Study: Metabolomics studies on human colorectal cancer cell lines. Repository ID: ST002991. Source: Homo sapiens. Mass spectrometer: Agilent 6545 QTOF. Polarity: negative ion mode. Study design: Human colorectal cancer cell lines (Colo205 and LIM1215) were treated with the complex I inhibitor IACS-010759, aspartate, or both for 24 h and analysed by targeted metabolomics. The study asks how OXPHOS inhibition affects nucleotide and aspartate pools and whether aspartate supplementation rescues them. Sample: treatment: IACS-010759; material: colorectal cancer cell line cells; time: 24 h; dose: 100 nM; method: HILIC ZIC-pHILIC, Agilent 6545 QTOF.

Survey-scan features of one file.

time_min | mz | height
26.45 | 603.986 | 2.6e3
26.46 | 326.050 | 2.2e3
26.47 | 198.968 | 6.4e3
26.47 | 344.062 | 3.4e3
26.49 | 487.878 | 5.5e3
26.49 | 418.100 | 2.6e3
26.49 | 257.926 | 2.3e3
26.49 | 426.100 | 2.2e3
26.51 | 667.828 | 2.4e3
26.52 | 434.122 | 2.7e3
26.52 | 329.945 | 2.5e3
26.53 | 198.954 | 9.2e3
26.55 | 512.873 | 2.8e3
26.55 | 250.966 | 2.2e3
26.56 | 258.940 | 3.8e3
26.57 | 268.010 | 3.3e3
26.57 | 196.906 | 3.0e3
26.58 | 252.998 | 8.1e3
26.60 | 189.032 | 4.2e3
26.60 | 565.854 | 2.6e3
26.61 | 466.892 | 7.4e3
26.62 | 666.829 | 5.0e3
26.64 | 233.927 | 2.2e3
26.65 | 146.040 | 4.4e3
26.66 | 174.956 | 3.4e3
26.66 | 330.944 | 2.1e3
26.68 | 411.112 | 5.0e3
26.68 | 589.852 | 4.8e3
26.68 | 410.900 | 4.1e3
26.69 | 335.038 | 3.6e3
26.69 | 344.062 | 3.5e3
26.70 | 648.818 | 2.7e3
26.71 | 198.959 | 1.0e4
26.71 | 232.927 | 9.4e3
26.73 | 224.020 | 3.0e3
26.74 | 570.842 | 3.7e3
26.74 | 249.992 | 3.5e3
26.75 | 326.052 | 2.3e3
26.77 | 544.870 | 2.9e3
26.77 | 268.995 | 2.2e3
